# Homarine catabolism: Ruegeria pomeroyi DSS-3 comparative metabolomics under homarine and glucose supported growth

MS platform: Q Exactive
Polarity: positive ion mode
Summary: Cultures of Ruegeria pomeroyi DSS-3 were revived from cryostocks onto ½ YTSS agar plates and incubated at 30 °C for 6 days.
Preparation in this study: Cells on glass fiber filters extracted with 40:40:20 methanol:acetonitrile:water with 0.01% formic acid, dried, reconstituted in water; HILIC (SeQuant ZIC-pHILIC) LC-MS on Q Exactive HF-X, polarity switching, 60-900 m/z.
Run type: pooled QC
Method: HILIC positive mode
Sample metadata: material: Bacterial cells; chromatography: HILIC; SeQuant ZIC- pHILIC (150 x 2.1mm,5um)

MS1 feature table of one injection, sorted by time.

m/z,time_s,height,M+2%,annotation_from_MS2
161.0919,669,5.4e5,-,
141.1133,669,4.0e5,-,
97.0764,669,2.4e5,-,
103.0869,669,2.1e5,-,
73.0766,669,2.0e5,-,
111.0919,669,1.9e5,-,
98.0716,669,1.8e5,-,
85.0765,669,1.7e5,-,
126.1026,669,1.7e5,-,
69.0454,669,1.7e5,-,
144.0654,669,1.5e5,-,
117.1024,669,1.4e5,-,
141.0468,670,6.8e5,-,
664.1161,672,3.3e5,7,
136.0617,675,2.9e5,-,
123.0553,675,1.6e5,-,
169.1271,676,1.9e5,-,
83.0609,679,1.7e6,-,
138.0881,679,1.6e5,-,
258.1099,680,4.6e5,-,
118.0653,680,3.5e5,-,
62.0607,680,4.7e5,-,
85.0289,680,1.5e5,-,
233.1129,682,5.3e5,-,
61.0404,682,1.5e5,-,
83.0609,683,1.6e6,-,
60.0581,683,1.8e5,-,
83.0609,684,1.5e6,-,
118.0653,684,3.5e5,-,
171.0763,688,2.0e6,-,C7H11N2O3+
226.0375,688,5.1e5,-,
106.0502,688,2.7e5,-,
172.0795,688,1.6e5,-,
131.0472,688,1.4e5,-,
85.0483,689,9.5e5,-,
85.0289,689,2.9e5,-,
80.0501,689,2.5e5,-,
60.0451,689,6.2e5,-,
131.0339,689,2.8e5,-,
194.0844,689,1.9e5,-,
212.0949,689,2.4e6,-,
60.0644,689,4.9e5,-,
84.0449,690,1.8e7,-,
102.0553,690,5.5e6,-,
149.0575,690,4.5e5,-,
148.0602,690,1.3e8,1,
130.0499,690,2.8e7,1,
170.0422,690,3.5e5,-,
213.0984,690,1.8e5,-,
144.9821,691,4.2e5,-,
146.9803,692,1.7e5,-,
295.1133,693,3.3e5,-,
219.0974,696,7.6e5,-,
192.0241,697,4.5e5,-,
346.0091,706,2.7e5,-,
90.0554,706,9.8e5,-,
162.0760,707,2.1e5,-,
76.0399,710,2.7e5,-,
118.0653,710,2.7e5,-,
147.0763,711,1.0e6,-,
87.0922,711,9.3e5,-,
101.0713,711,4.6e5,-,
161.0919,711,3.9e5,-,
141.0736,711,3.3e5,-,
141.1133,711,2.5e5,-,
97.0764,711,1.7e5,-,
144.0654,711,1.5e5,-,
111.0919,711,1.4e5,-,
188.0552,712,1.7e5,-,
377.1453,712,3.6e6,2,
372.1900,712,9.9e5,-,
376.1420,712,4.6e5,-,
210.0372,712,4.1e5,-,
393.1192,713,2.8e5,-,
134.0447,716,9.7e5,-,C4H7NO4 [M+H]+
118.0653,717,2.8e5,-,
118.0653,720,2.8e5,-,
87.0922,722,6.3e5,-,
141.0737,722,3.0e5,-,
101.0713,722,2.8e5,-,
161.0920,722,2.5e5,-,
97.0764,722,1.6e5,-,
176.1029,725,2.9e5,-,
159.0763,725,1.9e5,-,
276.1188,726,9.3e5,2,C10H18N3O6+
205.0818,726,2.3e5,-,
298.1007,726,1.9e5,-,
87.0922,733,1.0e6,-,
101.0713,733,5.4e5,-,
161.0920,733,1.8e5,-,
141.0737,733,1.7e5,-,
134.0812,733,1.9e5,-,
173.0306,736,2.7e5,-,
190.9926,740,2.5e5,-,
130.0499,743,7.8e5,-,
84.0449,743,3.4e5,-,
141.0737,743,1.9e5,-,
87.0922,743,1.7e5,-,
277.1393,746,4.3e5,-,
118.0653,747,2.9e5,-,
377.1454,762,1.2e6,2,
376.1420,762,1.6e5,-,
399.1440,762,1.5e5,-,
372.1900,762,3.4e5,-,
130.0499,764,2.4e5,-,
118.0653,773,2.8e5,-,
83.0609,783,2.0e6,-,
118.0653,783,2.9e5,-,
64.0165,783,2.2e5,-,
180.0443,783,1.5e5,-,
118.0653,793,2.7e5,-,
139.0178,794,4.0e5,-,
87.0922,797,2.7e5,-,
130.0499,797,2.6e5,-,
141.0737,797,1.4e5,-,
128.9535,799,3.3e5,-,
87.0922,799,1.7e5,-,
118.0653,801,2.8e5,-,
118.0653,803,2.9e5,-,
118.0653,805,2.7e5,-,
369.0502,811,2.3e5,-,
118.0653,814,3.1e5,-,
118.0653,819,3.0e5,-,
118.0653,821,2.9e5,-,
164.9204,827,1.9e5,-,
118.0653,828,3.0e5,-,
142.9384,828,2.5e5,-,
262.8876,829,1.5e5,-,
118.0653,830,3.0e5,-,
118.0653,834,3.1e5,-,
118.0653,837,3.2e5,-,
613.1587,839,2.5e5,-,
87.0922,841,2.4e5,-,
118.0653,842,3.2e5,-,
118.0653,845,3.3e5,-,
87.0922,845,1.7e5,-,
101.0713,845,1.6e5,-,
118.0653,846,3.2e5,-,
478.0091,847,5.4e5,18,
707.9968,847,3.2e5,-,
135.0234,847,2.7e5,-,
137.9830,847,2.2e5,-,
593.0028,847,5.5e5,22,
230.9948,847,4.4e5,-,
133.0276,847,5.7e6,1,
363.0151,847,7.6e5,-,
118.0653,847,3.0e5,-,
248.0214,848,2.5e6,-,
250.0173,848,2.3e5,-,
118.0653,850,3.1e5,-,
87.0921,859,5.9e5,-,
101.0713,859,4.3e5,-,
118.0653,859,3.5e5,-,
118.0653,861,3.3e5,-,
118.0653,862,3.4e5,-,
118.0653,864,3.5e5,-,
142.9385,867,2.5e5,-,
262.8877,867,1.5e5,-,
104.0709,871,6.4e5,-,
87.0922,872,1.5e5,-,
118.0653,877,3.1e5,-,
164.9204,878,1.7e5,-,
118.0653,880,2.9e5,-,
118.0653,887,3.7e5,-,
111.0919,887,2.3e5,-,
97.0764,887,1.6e5,-,
87.0922,888,2.7e5,-,
101.0713,888,2.4e5,-,
118.0653,888,3.4e5,-,
118.0653,893,3.4e5,-,
62.0608,894,3.0e5,-,
118.0653,895,3.3e5,-,
118.0653,905,3.4e5,-,
118.0653,907,3.7e5,-,
118.0653,911,3.6e5,-,
118.0653,912,3.5e5,-,
118.0653,915,3.4e5,-,
118.0653,923,3.3e5,-,
118.0653,928,3.3e5,-,
118.0653,932,3.4e5,-,
118.0653,934,3.4e5,-,
87.0922,935,2.0e5,-,
147.0995,950,1.7e5,-,
148.1057,960,2.0e6,-,
149.1091,965,2.1e5,-,
165.1323,965,5.2e5,-,
118.0653,967,3.6e5,-,
118.0653,971,3.6e5,-,
87.0922,976,2.8e5,-,
118.0653,981,3.4e5,-,
118.0653,992,3.9e5,-,
118.0653,1000,3.9e5,-,
87.0922,1000,2.4e5,-,
118.0653,1017,3.4e5,-,
87.0922,1019,2.0e5,-,
128.9535,1021,3.4e5,-,
118.0653,1024,3.8e5,-,
118.0653,1026,3.8e5,-,
118.0653,1032,3.6e5,-,
118.0653,1042,3.4e5,-,
